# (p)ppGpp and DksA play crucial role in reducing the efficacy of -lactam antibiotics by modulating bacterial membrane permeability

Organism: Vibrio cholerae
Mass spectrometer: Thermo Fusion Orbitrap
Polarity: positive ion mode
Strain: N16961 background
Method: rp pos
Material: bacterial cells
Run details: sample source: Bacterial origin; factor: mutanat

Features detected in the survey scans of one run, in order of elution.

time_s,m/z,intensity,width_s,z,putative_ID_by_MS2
10,165.0910,3.5e4,12,-,
29,165.0910,3.5e4,18,-,
36,255.1721,3.0e4,5,-,
42,165.0910,3.7e4,7,-,
43,148.0605,9.6e4,11,-,C5H9NO4 [M+H]+
49,165.0910,3.7e4,7,-,
54,148.9758,3.9e4,14,-,
56,165.0910,4.1e4,14,-,
65,148.9758,4.0e4,14,-,
68,165.0910,3.8e4,11,-,
77,320.3160,3.6e4,18,1,
77,125.9863,2.5e4,12,-,
77,306.3003,2.0e4,19,1,
77,172.9770,2.0e4,19,-,
82,165.0910,3.9e4,12,-,
88,148.9758,3.9e4,19,-,
102,130.9652,1.8e4,12,-,
119,155.1431,4.9e4,503,-,
125,130.9652,1.9e4,12,-,
127,127.1118,4.8e4,67,-,C8H15O+
128,165.0910,4.5e4,43,-,
128,148.9758,4.1e4,25,-,
142,130.9652,2.0e4,12,-,
153,95.0857,3.9e4,351,-,
155,148.9758,4.6e4,14,-,
164,130.9652,1.9e4,14,-,
166,165.0910,4.2e4,11,-,
183,165.0910,4.3e4,23,-,
189,148.9758,4.1e4,14,-,
190,127.1118,4.7e4,271,-,C8H15O+
204,148.9758,3.9e4,12,-,
206,165.0910,3.9e4,9,-,
215,153.1275,4.1e5,200,-,
220,120.9809,1.8e4,18,-,
222,130.9653,1.8e4,193,-,
224,234.0972,2.5e4,28,-,
229,165.0910,3.3e4,11,-,
231,162.9914,2.6e4,35,-,
233,194.1176,1.1e5,27,1,C11H16NO2+
233,148.9758,3.0e4,14,-,
240,139.0754,2.1e4,244,-,
259,609.6574,1.7e4,11,2,
261,597.6783,2.3e5,9,2,
261,608.6695,8.3e4,11,2,
261,619.6608,4.4e4,9,2,
261,630.6516,2.4e4,9,-,
261,616.6519,2.1e4,9,2,
261,627.6431,2.0e4,9,-,
261,624.1339,1.9e4,9,2,
266,162.9914,3.2e4,28,-,
266,586.1885,2.0e4,16,2,
274,165.0910,2.5e4,23,-,
279,125.0390,5.4e4,108,-,
281,162.9914,3.3e4,16,-,
282,165.0910,2.7e4,11,-,
286,148.9758,2.5e4,12,-,
291,255.0588,1.8e5,18,1,
291,233.0768,6.1e4,16,1,
291,215.0663,3.3e4,18,-,
291,250.1034,3.1e4,19,-,
291,165.0909,2.1e4,7,-,
291,187.0713,1.9e4,19,-,
293,237.0793,3.3e4,312,-,
293,271.0327,1.8e4,16,-,
295,163.9767,1.1e5,301,-,
302,165.0910,2.0e4,12,-,
304,148.9757,2.7e4,11,-,
305,162.9914,3.1e4,14,-,
311,403.1276,4.2e4,285,-,
313,148.9758,2.7e4,43,-,
314,162.9914,3.3e4,9,-,
318,139.0754,1.9e4,51,-,
328,153.0339,2.2e4,222,-,
330,549.0782,9.9e4,9,1,
330,162.9914,3.4e4,16,-,
330,549.5797,3.3e4,9,-,
332,261.1309,2.2e4,9,-,
332,239.1489,2.1e4,9,-,
334,118.9791,2.5e4,113,-,
339,162.9914,3.8e4,14,-,
341,171.0628,1.9e4,18,-,
343,149.0026,1.2e5,243,-,
344,396.5441,3.8e4,11,2,
364,185.0808,5.4e4,18,1,C9H13O4+
364,207.0628,4.6e4,16,1,C9H12NaO4+
364,162.9914,3.4e4,7,-,
366,305.1572,2.3e4,7,-,
366,139.0754,2.2e4,64,-,
371,125.0390,5.7e4,137,-,
373,162.9914,3.5e4,18,-,
373,148.9758,2.4e4,9,-,
376,373.0379,2.1e4,7,-,
385,417.5493,4.8e4,7,2,
385,477.1464,2.9e4,305,-,
385,148.9758,2.3e4,14,-,
392,162.9914,4.0e4,25,-,
392,165.0910,1.8e4,89,-,
394,349.1833,3.0e4,9,-,
394,344.2280,2.8e4,9,-,
399,181.0288,1.8e4,156,-,
412,138.1359,6.1e4,144,-,
412,148.9758,2.1e4,12,-,
415,162.9914,3.4e4,11,-,
419,388.2542,2.6e4,5,-,
419,371.2277,2.0e4,5,-,
428,162.9914,3.5e4,11,-,
428,209.1148,2.1e4,12,-,
428,340.2596,1.8e4,7,-,
430,148.9758,2.4e4,21,-,
431,127.0755,2.7e4,112,-,
433,162.9914,4.0e4,37,-,
433,167.1067,1.8e4,23,-,
435,432.2804,3.7e4,7,-,
437,415.2539,2.6e4,7,-,
447,141.0139,1.8e4,142,-,
449,87.0806,1.1e5,133,-,C5H11O+
449,148.9758,2.0e4,16,-,
453,241.0683,2.4e4,9,-,
458,525.2884,3.9e4,7,-,
458,148.9758,2.1e4,11,-,
460,182.1904,4.9e4,7,-,
460,503.3065,2.9e4,7,-,
463,139.0754,2.4e4,83,-,
465,197.0785,2.4e4,9,-,
467,569.3146,3.2e4,5,-,
467,183.0628,2.7e4,9,-,
467,564.3593,2.6e4,7,-,
467,547.3326,1.9e4,7,-,
469,107.9669,2.9e4,211,-,
470,111.0806,1.2e5,19,1,C7H11O+
470,177.1122,2.3e4,11,-,
472,199.0941,1.3e5,9,1,
474,175.0358,5.7e4,20,-,C6H11N2S2+
474,197.0178,4.7e4,21,-,
474,155.0295,3.3e4,165,-,
476,127.0347,4.0e4,190,-,
477,611.1972,5.1e4,7,-,
477,633.1791,4.1e4,7,-,
477,207.0992,2.3e4,7,-,
479,167.1066,2.0e4,12,-,
479,247.0941,1.8e4,11,-,
483,141.0910,2.4e4,20,-,
486,487.2188,2.5e4,7,-,
488,321.1309,1.0e5,9,-,
488,301.1687,5.2e4,346,-,
488,299.1490,1.8e4,9,-,
492,103.0755,9.0e4,177,-,
492,142.1227,7.5e4,18,-,
493,240.2015,1.1e5,371,1,
493,162.9914,3.7e4,101,-,
493,148.9758,1.7e4,66,-,
495,185.1150,8.8e5,9,1,
495,163.1330,3.7e5,9,1,
495,89.0599,3.9e4,12,-,
495,229.0505,2.6e4,11,-,
495,247.0853,2.2e4,7,-,
495,180.1594,2.2e4,7,-,
495,273.1672,1.9e4,154,-,
497,107.0704,5.7e4,9,-,
499,223.1305,1.2e5,11,1,
499,191.1043,2.9e4,11,-,
499,167.1066,2.0e4,23,-,
502,116.9860,3.1e5,239,-,
502,211.0941,9.6e4,7,-,
502,171.1492,3.3e4,82,-,
502,217.1435,2.1e4,7,-,
504,239.1983,7.7e5,399,-,
504,136.0216,1.9e4,291,-,
506,217.0472,1.2e5,7,-,
506,163.0390,5.4e4,7,-,
506,227.1253,2.5e4,7,-,
506,195.0652,2.1e4,5,-,
508,197.0785,6.5e4,9,-,
509,163.0754,4.8e4,7,-,
511,317.1411,3.9e4,122,-,
513,150.9689,1.0e5,151,-,
513,101.0962,3.6e4,50,-,
513,194.1176,2.2e4,78,-,
513,104.9635,2.0e4,133,-,
515,164.9845,1.1e5,144,-,
515,180.0512,3.1e4,27,-,
515,141.9587,3.0e4,115,-,
515,136.9896,2.4e4,128,-,
516,83.0857,5.7e4,46,-,
518,116.9861,3.1e5,23,-,
518,118.9791,8.2e4,146,-,
518,221.1536,5.7e4,19,-,C14H21O2+
518,191.1043,2.9e4,11,-,
520,132.9584,2.5e5,149,1,
520,217.1199,2.0e4,11,-,
522,213.1098,7.0e6,7,1,
522,191.1279,2.5e6,9,1,C9H19O4+
522,73.0286,5.0e5,9,-,
522,208.1544,4.5e5,7,1,C9H22NO4+
522,135.0653,1.4e5,7,-,
522,275.0802,1.4e5,7,-,
522,291.0526,1.0e5,5,-,
522,229.0837,8.7e4,7,-,
522,236.1857,4.6e4,5,-,
522,259.1027,4.2e4,5,-,
